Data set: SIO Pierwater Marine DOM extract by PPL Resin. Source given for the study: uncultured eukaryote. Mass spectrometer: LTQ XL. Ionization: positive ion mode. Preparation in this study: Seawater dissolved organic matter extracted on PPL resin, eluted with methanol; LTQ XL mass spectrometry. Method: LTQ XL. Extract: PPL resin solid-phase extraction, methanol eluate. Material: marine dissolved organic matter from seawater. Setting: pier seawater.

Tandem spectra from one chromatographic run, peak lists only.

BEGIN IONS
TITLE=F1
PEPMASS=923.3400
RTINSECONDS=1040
794.693 9
795.516 15
835.548 9
847.742 9
848.557 12
849.452 18
858.460 10
860.486 7
861.515 11
862.521 15
863.445 24
873.504 7
878.617 25
879.549 31
886.607 7
887.642 17
890.523 95
891.522 100
892.561 11
893.643 7
904.552 65
905.621 67
END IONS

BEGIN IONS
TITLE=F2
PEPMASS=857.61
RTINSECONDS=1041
695.430 5
728.901 5
729.531 7
751.511 5
755.660 7
767.443 5
769.723 7
781.531 8
783.504 17
784.567 5
795.428 15
797.602 21
813.423 20
814.559 5
819.683 6
821.532 15
825.496 100
826.508 7
827.549 9
839.451 75
840.555 11
857.603 5
END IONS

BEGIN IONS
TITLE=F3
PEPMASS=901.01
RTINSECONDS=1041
772.397 12
773.451 20
783.749 7
825.516 7
826.556 7
827.557 14
838.453 8
839.539 12
840.483 14
841.500 15
850.461 11
855.712 7
856.504 22
857.492 26
864.590 16
865.628 21
868.471 100
869.510 83
870.622 9
871.578 9
882.575 73
883.515 55
END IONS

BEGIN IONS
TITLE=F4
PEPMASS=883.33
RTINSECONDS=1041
755.562 11
793.502 8
795.448 8
807.711 9
808.656 13
809.499 12
820.642 10
821.515 16
822.483 20
823.464 25
832.579 9
833.312 8
837.450 8
838.572 23
839.606 27
846.588 13
847.578 21
850.567 71
851.531 100
853.571 8
864.531 47
865.498 51
END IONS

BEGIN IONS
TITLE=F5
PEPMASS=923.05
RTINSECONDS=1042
794.476 9
795.558 22
846.458 8
847.469 7
848.523 9
849.591 13
858.496 7
860.472 6
861.540 12
862.619 10
863.515 11
872.447 10
873.603 7
878.482 23
879.576 26
886.546 14
887.595 19
890.480 100
891.523 70
892.919 8
904.537 54
905.571 49
END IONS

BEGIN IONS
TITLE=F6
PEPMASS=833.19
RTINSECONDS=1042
705.418 17
717.648 6
757.412 7
758.487 8
759.494 15
771.564 16
772.472 10
773.404 18
782.523 7
783.393 7
788.614 22
789.521 33
795.428 7
796.582 10
797.532 18
800.499 82
801.505 100
803.602 7
805.553 7
814.483 60
815.473 58
816.736 6
END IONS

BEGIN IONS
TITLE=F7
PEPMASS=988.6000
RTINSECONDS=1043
859.606 7
860.576 22
883.629 7
911.744 7
913.661 9
914.563 13
925.651 8
926.508 7
927.619 6
928.592 11
938.629 8
943.679 17
944.641 25
951.683 8
952.660 13
955.571 69
956.547 100
957.521 24
958.438 6
969.651 34
970.618 58
971.664 9
END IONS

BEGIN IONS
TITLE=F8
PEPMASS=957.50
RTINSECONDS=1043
795.532 7
828.609 7
829.621 25
881.650 7
882.608 7
883.525 7
894.531 7
895.496 13
896.552 7
897.594 17
907.459 8
912.756 13
913.559 25
919.000 8
920.732 12
921.598 20
924.569 71
925.535 100
926.650 8
927.592 11
938.496 27
939.478 62
END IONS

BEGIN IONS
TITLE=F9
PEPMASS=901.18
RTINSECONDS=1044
740.563 7
769.565 7
772.737 12
773.672 14
813.440 7
825.422 7
827.658 13
836.602 7
839.524 11
840.561 12
841.563 15
850.505 9
851.584 7
856.584 23
857.566 29
864.503 18
865.566 15
868.470 91
869.510 100
871.609 7
882.587 68
883.511 56
END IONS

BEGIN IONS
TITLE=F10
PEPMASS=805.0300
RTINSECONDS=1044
676.483 11
677.442 15
701.407 7
716.490 6
717.420 8
729.390 13
730.485 16
731.488 14
742.471 8
743.478 14
744.469 13
745.440 19
754.543 7
760.573 23
761.533 28
768.619 15
769.423 8
772.438 100
773.481 83
775.868 7
786.495 72
787.475 58
END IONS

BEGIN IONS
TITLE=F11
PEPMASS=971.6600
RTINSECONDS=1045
809.561 6
825.721 6
839.435 8
843.658 20
883.699 11
895.687 6
897.575 12
909.645 11
911.673 12
921.498 6
927.516 30
928.625 6
935.096 10
935.774 19
938.813 30
939.549 100
940.508 10
941.570 11
943.621 6
952.697 12
953.538 62
954.528 13
END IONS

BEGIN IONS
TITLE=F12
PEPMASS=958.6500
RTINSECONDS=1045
827.503 7
830.549 24
831.689 11
843.338 6
882.377 10
884.456 10
885.546 8
896.647 8
898.430 11
899.592 8
908.625 9
913.654 7
914.565 31
915.634 8
922.472 22
923.611 7
925.761 32
926.590 100
927.539 28
939.783 19
940.528 74
941.572 23
END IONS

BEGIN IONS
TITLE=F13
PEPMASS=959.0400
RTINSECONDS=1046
769.595 6
827.501 7
830.722 14
831.580 22
884.581 13
885.535 14
894.658 8
896.685 9
897.674 12
898.538 11
899.511 15
908.614 8
914.659 22
915.732 27
921.911 6
922.759 13
923.603 19
926.530 100
927.533 85
929.680 9
940.557 66
941.551 49
END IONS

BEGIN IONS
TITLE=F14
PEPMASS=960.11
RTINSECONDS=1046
653.384 6
831.460 25
832.559 10
883.601 6
884.555 6
885.455 7
886.513 7
897.605 11
898.559 5
899.439 9
900.433 7
909.424 8
915.552 22
916.584 14
923.523 23
924.579 8
927.510 100
928.502 49
929.572 6
931.507 6
941.510 55
942.500 30
END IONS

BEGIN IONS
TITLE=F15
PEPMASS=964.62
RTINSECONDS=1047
557.354 13
561.340 12
687.377 25
691.285 14
817.304 36
836.496 19
889.608 8
891.501 13
900.300 9
902.598 12
903.838 8
904.587 22
905.708 9
920.542 33
921.591 12
928.712 18
931.677 53
932.546 100
933.522 28
945.950 35
946.637 55
947.727 17
END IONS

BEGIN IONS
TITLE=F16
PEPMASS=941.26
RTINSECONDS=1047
812.641 17
813.642 26
866.562 9
867.557 11
877.578 9
878.614 10
879.686 11
880.613 9
881.528 15
890.611 11
896.341 21
897.629 30
902.586 7
903.806 9
904.619 17
905.625 20
907.934 13
908.576 100
909.559 98
910.601 9
922.555 69
923.534 60
END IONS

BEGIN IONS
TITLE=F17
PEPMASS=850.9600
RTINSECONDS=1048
705.484 6
722.565 19
723.565 9
749.587 7
763.582 7
774.438 9
776.575 14
777.530 17
786.443 6
788.537 11
789.513 12
790.436 14
791.455 15
806.521 27
807.397 23
814.497 16
815.481 10
818.485 100
819.502 88
821.559 12
832.582 95
833.485 62
END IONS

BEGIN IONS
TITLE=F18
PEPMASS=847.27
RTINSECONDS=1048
715.536 9
717.541 8
718.710 9
719.648 9
771.436 10
772.629 16
773.588 21
784.531 8
785.583 12
786.734 13
787.522 15
797.165 11
802.458 17
803.462 31
810.690 13
811.621 12
814.566 69
815.442 100
817.584 8
818.674 9
828.513 47
829.530 74
END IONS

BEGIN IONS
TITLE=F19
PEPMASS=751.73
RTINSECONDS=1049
589.271 5
591.455 5
619.343 6
623.430 12
647.491 7
661.460 6
675.486 8
677.366 22
678.359 7
689.502 10
691.434 20
692.504 7
701.433 5
707.401 31
708.581 5
715.504 9
719.393 100
720.427 16
721.427 6
723.370 5
733.408 57
734.487 16
END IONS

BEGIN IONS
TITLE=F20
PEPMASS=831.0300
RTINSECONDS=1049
699.577 9
702.429 18
703.551 13
743.492 7
755.613 10
756.648 8
757.544 10
768.436 13
769.497 14
770.452 14
771.482 16
780.409 7
785.521 8
786.560 28
787.565 29
794.565 21
795.483 13
798.485 91
799.494 100
800.675 7
812.477 64
813.433 58
END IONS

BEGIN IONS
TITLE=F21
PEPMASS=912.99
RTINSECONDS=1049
766.654 6
784.549 13
785.645 9
836.532 8
838.609 10
839.597 13
848.619 7
850.603 8
852.538 12
853.486 16
862.632 9
867.781 7
868.525 24
869.611 22
876.426 13
877.552 12
880.453 100
881.500 55
882.532 9
883.479 7
894.495 70
895.525 50
END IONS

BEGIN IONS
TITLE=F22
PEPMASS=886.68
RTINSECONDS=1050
712.403 8
726.591 8
758.416 18
759.539 9
782.160 7
798.504 8
812.569 13
813.551 7
824.528 20
825.767 8
826.479 19
827.471 12
840.566 7
842.516 24
843.635 17
850.063 9
850.699 10
851.529 8
854.474 100
855.520 42
868.550 98
869.633 28
END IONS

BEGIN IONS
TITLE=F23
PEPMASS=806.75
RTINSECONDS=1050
661.570 7
679.587 7
719.526 7
730.411 8
731.829 7
732.546 15
733.535 9
744.439 10
745.454 12
746.513 20
747.403 17
762.449 28
763.559 33
770.531 22
771.468 11
774.461 99
775.500 64
776.561 7
777.432 7
788.512 100
789.566 57
790.629 9
END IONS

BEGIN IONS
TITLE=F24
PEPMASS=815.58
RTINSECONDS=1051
611.511 5
669.376 6
687.454 18
697.412 6
711.461 7
713.470 8
739.611 6
741.569 16
751.463 6
753.482 15
755.511 15
756.357 5
757.495 6
765.480 8
771.546 29
779.457 13
783.470 100
784.479 10
785.628 10
787.589 6
797.457 69
798.409 10
END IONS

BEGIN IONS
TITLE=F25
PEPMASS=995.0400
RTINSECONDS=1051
833.618 7
866.633 17
867.530 19
919.714 8
920.659 8
921.612 10
932.564 13
933.670 14
934.602 16
935.621 16
944.441 9
949.766 8
950.662 24
951.607 21
957.827 8
958.743 13
959.520 12
962.553 100
963.597 84
965.670 11
976.539 62
977.491 42
END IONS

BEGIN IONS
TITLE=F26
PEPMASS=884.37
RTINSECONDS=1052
756.644 21
766.653 10
795.760 18
807.810 10
808.732 14
809.536 15
810.485 14
811.516 10
822.791 12
823.489 15
824.518 17
834.552 10
839.503 22
840.545 29
847.452 12
848.504 17
851.495 94
852.487 100
853.415 14
854.591 20
865.536 58
866.476 69
END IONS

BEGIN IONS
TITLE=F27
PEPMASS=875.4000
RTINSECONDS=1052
730.718 6
747.361 13
757.218 6
771.634 8
789.465 8
799.418 8
800.640 11
801.536 16
812.664 7
813.520 9
814.567 8
815.621 19
825.233 6
831.507 34
839.121 12
839.771 7
842.563 35
843.455 100
844.723 6
845.630 15
856.655 19
857.532 61
END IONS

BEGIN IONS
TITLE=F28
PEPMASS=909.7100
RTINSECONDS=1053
693.484 5
717.435 4
769.449 4
777.444 5
781.545 24
807.313 8
821.456 7
835.582 17
845.651 7
847.598 13
849.596 10
851.604 5
859.459 7
865.456 33
866.363 5
873.500 20
877.471 100
878.487 20
879.569 9
881.469 6
891.475 65
892.468 11
END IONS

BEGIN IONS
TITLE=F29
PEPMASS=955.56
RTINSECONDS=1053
809.595 11
827.619 20
879.484 7
880.541 10
881.530 18
891.580 8
893.639 16
894.871 15
895.697 15
905.616 11
909.816 8
910.758 9
911.736 31
917.613 8
919.657 23
922.857 47
923.572 100
924.603 15
925.632 8
936.823 37
937.636 67
938.646 14
END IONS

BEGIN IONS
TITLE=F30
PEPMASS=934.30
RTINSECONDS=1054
787.656 5
805.547 14
806.657 12
845.562 5
857.513 9
858.505 7
859.466 7
860.577 8
871.539 12
873.483 13
874.528 9
883.629 7
884.588 6
889.564 28
890.594 16
897.560 17
898.640 8
901.560 100
902.493 60
903.570 6
915.560 66
916.521 37
END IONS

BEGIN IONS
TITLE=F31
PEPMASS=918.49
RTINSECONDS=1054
786.442 7
790.436 21
841.396 7
843.721 7
844.591 22
855.655 8
856.711 14
857.651 11
858.581 16
873.498 11
874.581 20
880.545 10
881.709 13
882.569 13
885.622 61
886.576 100
887.638 19
888.634 9
890.553 7
899.842 33
900.624 43
901.602 12
END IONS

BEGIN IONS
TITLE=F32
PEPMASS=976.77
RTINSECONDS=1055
844.440 10
848.508 25
849.594 10
888.699 8
902.570 16
903.660 15
912.384 9
914.616 14
916.521 23
917.486 21
926.565 11
932.647 23
933.562 13
940.558 20
941.590 11
943.902 21
944.550 100
945.560 45
946.346 8
947.730 10
958.514 90
959.536 28
END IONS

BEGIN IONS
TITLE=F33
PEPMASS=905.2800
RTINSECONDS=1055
661.560 8
776.554 12
777.503 9
817.557 8
828.469 11
829.516 13
830.585 13
831.625 23
842.715 9
843.898 13
844.739 19
845.599 13
859.611 8
860.584 33
861.568 31
868.414 19
869.553 19
872.478 100
873.489 92
875.695 16
886.557 73
887.602 64
END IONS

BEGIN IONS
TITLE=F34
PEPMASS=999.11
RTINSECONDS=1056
823.191 9
866.425 8
867.590 10
870.601 18
871.677 20
924.573 11
925.592 8
934.454 9
936.655 12
937.523 10
938.629 12
939.469 9
954.439 30
955.536 25
962.671 25
963.551 18
966.586 100
967.581 82
969.570 11
980.547 73
981.543 47
999.123 9
END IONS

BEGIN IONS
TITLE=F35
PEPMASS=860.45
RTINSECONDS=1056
571.318 9
714.520 8
718.847 9
732.628 9
742.466 10
784.501 9
785.603 14
786.638 20
798.345 14
799.681 31
800.605 12
814.498 11
816.435 50
824.387 16
827.791 45
828.455 100
829.355 23
830.299 13
832.369 8
841.598 18
842.373 87
843.587 24
END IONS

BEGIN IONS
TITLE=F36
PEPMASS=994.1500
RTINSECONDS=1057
833.411 6
847.444 6
865.551 24
866.681 11
891.595 6
905.863 5
917.504 8
919.605 10
920.628 7
931.688 7
933.577 13
934.498 8
943.594 9
949.542 24
950.576 15
957.591 20
958.580 10
961.517 100
962.600 54
963.607 7
975.569 59
976.553 27
END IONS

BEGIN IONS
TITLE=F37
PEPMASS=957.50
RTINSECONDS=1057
825.543 14
828.791 8
829.510 19
881.621 9
882.652 12
883.659 20
895.716 9
896.718 9
897.636 10
907.747 10
912.765 16
913.606 31
920.735 9
921.592 17
923.995 9
924.738 78
925.560 100
926.606 10
927.617 11
938.547 40
939.600 66
940.583 10
END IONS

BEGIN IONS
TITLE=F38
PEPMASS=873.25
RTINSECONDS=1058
745.574 14
785.442 9
797.536 9
798.479 9
799.495 18
810.534 9
811.525 17
812.447 8
813.507 21
823.539 7
827.577 9
828.572 26
829.498 33
836.627 20
837.568 17
839.864 9
840.621 100
841.509 86
842.583 9
843.489 9
854.474 65
855.498 68
END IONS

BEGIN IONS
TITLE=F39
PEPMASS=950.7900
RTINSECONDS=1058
747.508 8
822.636 20
823.649 7
862.489 8
876.585 14
877.615 9
886.506 10
888.489 13
889.671 9
890.539 14
891.635 12
900.511 8
905.815 8
906.636 28
907.639 14
912.578 8
914.608 17
915.537 12
918.508 100
919.501 44
932.519 63
933.519 28
END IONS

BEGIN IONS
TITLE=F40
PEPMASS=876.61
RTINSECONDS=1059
633.367 7
644.662 5
715.501 7
730.436 6
731.496 5
788.602 7
800.759 6
802.535 12
803.524 6
812.448 8
814.465 12
816.579 14
817.530 14
826.467 9
832.465 31
833.552 14
840.573 7
844.472 100
845.440 29
846.576 7
858.454 60
859.524 18
END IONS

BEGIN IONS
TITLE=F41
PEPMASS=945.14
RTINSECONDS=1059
816.538 12
817.457 15
857.518 9
868.570 7
869.417 8
870.515 10
871.529 13
882.691 10
883.614 15
884.674 14
885.665 12
899.787 7
900.523 21
901.554 27
908.605 17
909.591 14
912.517 100
913.516 75
914.533 9
915.431 7
926.481 62
927.572 59
END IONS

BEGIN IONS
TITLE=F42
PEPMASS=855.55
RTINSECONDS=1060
677.458 5
697.312 6
709.410 7
723.577 7
727.544 14
765.360 5
767.520 7
779.410 10
781.536 19
782.536 4
793.582 9
795.540 25
797.567 5
811.374 26
812.302 6
817.435 4
819.419 14
823.454 100
824.473 7
825.641 12
827.470 6
837.463 65
END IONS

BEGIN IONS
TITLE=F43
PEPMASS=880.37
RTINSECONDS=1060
717.350 7
733.537 7
751.573 10
752.512 11
804.517 7
805.691 22
806.563 13
817.644 9
818.556 14
819.583 9
820.506 16
830.407 14
835.542 19
836.480 17
843.442 8
844.460 19
847.555 90
848.511 100
849.573 16
861.586 42
862.512 73
863.488 7
END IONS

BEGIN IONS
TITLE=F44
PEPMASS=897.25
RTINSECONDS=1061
765.475 7
768.592 8
769.616 22
809.601 8
821.704 8
822.673 11
823.585 15
832.871 8
834.627 8
835.638 12
836.618 11
837.588 16
846.437 8
852.533 22
853.547 31
860.702 18
861.585 19
864.529 89
865.570 100
867.549 11
878.499 52
879.569 68
END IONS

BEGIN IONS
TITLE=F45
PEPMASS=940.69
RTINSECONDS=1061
750.394 5
812.574 15
826.807 5
864.786 5
866.513 13
867.509 9
876.618 7
878.434 11
879.415 7
880.518 8
881.559 6
890.529 8
896.506 25
897.322 12
904.474 13
908.382 100
909.432 32
910.486 8
911.395 6
912.605 6
922.406 70
923.553 20
END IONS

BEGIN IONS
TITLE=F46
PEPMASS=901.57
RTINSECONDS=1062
711.474 6
715.526 5
741.608 5
773.513 17
813.589 8
821.505 5
825.543 7
827.477 20
839.498 18
841.555 21
843.639 7
851.495 10
857.038 5
857.711 24
863.687 5
865.647 15
869.504 100
870.610 8
871.663 10
873.220 5
882.883 7
883.572 52
END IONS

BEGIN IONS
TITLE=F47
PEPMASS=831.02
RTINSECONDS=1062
702.462 14
703.533 10
743.412 8
754.469 9
755.420 10
756.529 18
757.525 22
768.565 17
769.689 13
770.546 24
771.647 14
780.362 11
786.548 28
787.507 18
794.567 19
795.549 15
798.455 100
799.458 79
801.512 10
802.633 10
812.448 66
813.444 58
END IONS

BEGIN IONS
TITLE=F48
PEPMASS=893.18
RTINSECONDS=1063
764.611 9
802.600 8
817.593 10
818.607 13
819.529 17
828.570 7
830.562 16
831.540 22
832.501 18
833.584 15
842.376 9
847.535 7
848.537 29
849.469 20
856.577 16
857.626 14
860.417 100
861.467 67
863.572 11
864.584 7
874.546 49
875.520 49
END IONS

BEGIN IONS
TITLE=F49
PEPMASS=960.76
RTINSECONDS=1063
814.375 7
832.520 22
833.638 9
872.602 8
880.279 8
886.545 10
887.634 14
896.605 10
897.823 7
898.553 8
900.533 19
901.573 19
910.753 12
916.511 29
917.518 9
924.611 19
927.852 17
928.559 100
929.561 54
932.549 7
942.488 67
943.645 25
END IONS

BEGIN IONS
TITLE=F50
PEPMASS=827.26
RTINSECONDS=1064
699.576 17
709.740 9
739.645 11
751.657 8
752.556 18
753.480 27
765.472 14
766.424 10
767.463 27
776.237 8
777.354 11
781.667 10
782.458 17
783.525 32
790.649 9
791.533 14
794.570 86
795.561 100
797.468 15
799.646 8
808.618 82
809.489 63
END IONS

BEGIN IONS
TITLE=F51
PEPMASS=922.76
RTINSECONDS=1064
794.529 17
804.737 8
842.606 8
846.627 8
848.513 18
849.657 11
858.448 11
860.453 15
861.576 9
862.512 18
863.579 15
872.627 12
878.502 32
879.580 13
886.503 23
889.912 19
890.543 100
891.530 41
892.639 11
894.657 9
904.450 82
905.561 40
END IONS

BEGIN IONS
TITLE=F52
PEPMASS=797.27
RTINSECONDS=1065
668.548 11
669.469 16
679.412 9
695.509 8
708.527 8
721.473 7
722.430 8
723.521 20
735.449 12
736.477 17
737.494 23
751.653 8
752.558 20
753.507 27
760.439 11
761.459 18
764.432 90
765.447 100
766.377 9
767.453 10
778.463 54
779.442 69
END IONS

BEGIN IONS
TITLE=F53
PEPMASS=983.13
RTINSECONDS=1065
850.325 9
854.572 35
855.556 26
907.528 10
908.517 9
909.494 16
918.643 13
920.481 11
921.576 9
922.587 11
923.641 12
932.514 11
933.676 9
938.631 32
939.602 24
946.634 16
947.683 17
950.544 100
951.548 93
953.746 10
964.592 73
965.509 66
END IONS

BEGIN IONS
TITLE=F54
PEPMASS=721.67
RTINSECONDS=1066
575.398 5
589.488 6
593.389 9
615.388 5
617.464 7
633.477 9
645.571 6
647.343 21
659.403 12
661.449 28
671.401 6
675.582 5
676.637 5
677.409 29
678.356 5
685.407 12
689.385 100
690.403 10
691.462 8
703.399 67
704.405 13
721.672 8
END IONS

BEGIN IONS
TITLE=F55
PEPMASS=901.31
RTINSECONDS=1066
725.227 7
772.632 11
773.572 12
797.493 7
825.419 8
826.487 10
827.484 14
837.590 7
838.629 10
839.580 14
840.553 12
841.515 18
856.616 28
857.515 33
862.613 7
864.618 14
865.581 18
868.529 90
869.470 100
871.610 8
882.511 55
883.430 63
END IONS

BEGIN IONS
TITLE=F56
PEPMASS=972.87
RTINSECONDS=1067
841.483 7
844.500 16
845.504 21
857.415 9
898.547 10
899.592 15
908.507 9
909.973 8
910.796 8
911.914 11
912.596 9
913.534 21
922.600 12
928.489 35
929.525 24
936.519 19
937.528 9
940.515 100
941.578 53
943.658 9
954.506 70
955.652 45
END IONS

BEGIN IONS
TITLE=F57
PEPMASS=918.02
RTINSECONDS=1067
771.548 6
789.507 22
790.562 11
841.490 7
843.406 10
844.546 7
853.459 11
855.576 13
856.561 8
857.551 15
858.535 9
867.516 10
873.505 29
874.472 13
880.958 8
881.623 22
882.608 6
885.522 100
886.563 44
887.451 5
899.457 74
900.554 33
END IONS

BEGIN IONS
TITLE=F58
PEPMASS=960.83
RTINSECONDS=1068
799.519 7
829.526 7
832.609 17
833.654 8
842.677 8
872.559 8
886.577 13
887.571 7
898.655 10
899.524 13
900.680 9
901.663 9
910.576 10
916.432 38
917.610 17
924.520 19
925.640 10
928.553 100
929.592 61
931.812 7
942.529 80
943.489 30
END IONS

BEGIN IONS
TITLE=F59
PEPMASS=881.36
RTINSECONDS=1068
595.288 12
719.537 8
738.429 15
753.025 7
753.744 11
779.002 6
793.663 9
807.512 15
817.398 7
818.620 7
819.461 14
820.714 10
821.598 21
831.163 12
836.731 14
837.576 26
845.538 17
848.628 51
849.543 100
850.551 8
862.639 38
863.494 59
END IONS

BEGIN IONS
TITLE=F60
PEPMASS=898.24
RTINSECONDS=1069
765.473 5
769.590 15
770.591 6
795.531 5
821.626 6
822.530 6
823.457 15
824.463 7
833.501 8
835.562 15
837.437 15
838.415 9
847.468 6
852.539 5
853.548 28
854.569 11
861.526 14
865.522 100
866.557 39
867.623 11
879.506 65
880.501 33
END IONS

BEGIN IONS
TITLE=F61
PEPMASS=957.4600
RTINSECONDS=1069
781.586 6
811.468 7
829.592 21
853.557 5
869.566 6
882.525 6
883.497 9
895.655 12
896.509 8
897.541 13
906.523 5
912.635 19
913.661 27
920.768 13
921.673 15
924.476 66
925.521 100
926.491 14
927.607 6
938.748 53
939.574 59
940.602 5
END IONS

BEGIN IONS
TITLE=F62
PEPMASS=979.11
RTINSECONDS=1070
846.425 6
847.422 9
850.460 21
851.533 23
889.259 6
890.722 9
905.583 14
914.445 8
915.559 6
916.644 7
917.595 9
918.534 11
919.520 12
934.563 20
935.689 16
942.580 10
943.582 10
946.559 100
947.543 61
949.588 8
960.591 54
961.568 37
END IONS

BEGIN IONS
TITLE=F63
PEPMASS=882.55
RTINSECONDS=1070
737.589 5
739.548 7
754.461 9
764.159 4
768.557 4
807.922 10
808.594 9
809.379 5
818.586 8
820.533 5
821.574 6
822.544 16
823.573 5
832.531 7
838.509 33
846.402 12
850.467 100
851.561 24
852.563 5
854.533 6
864.448 54
865.472 6
END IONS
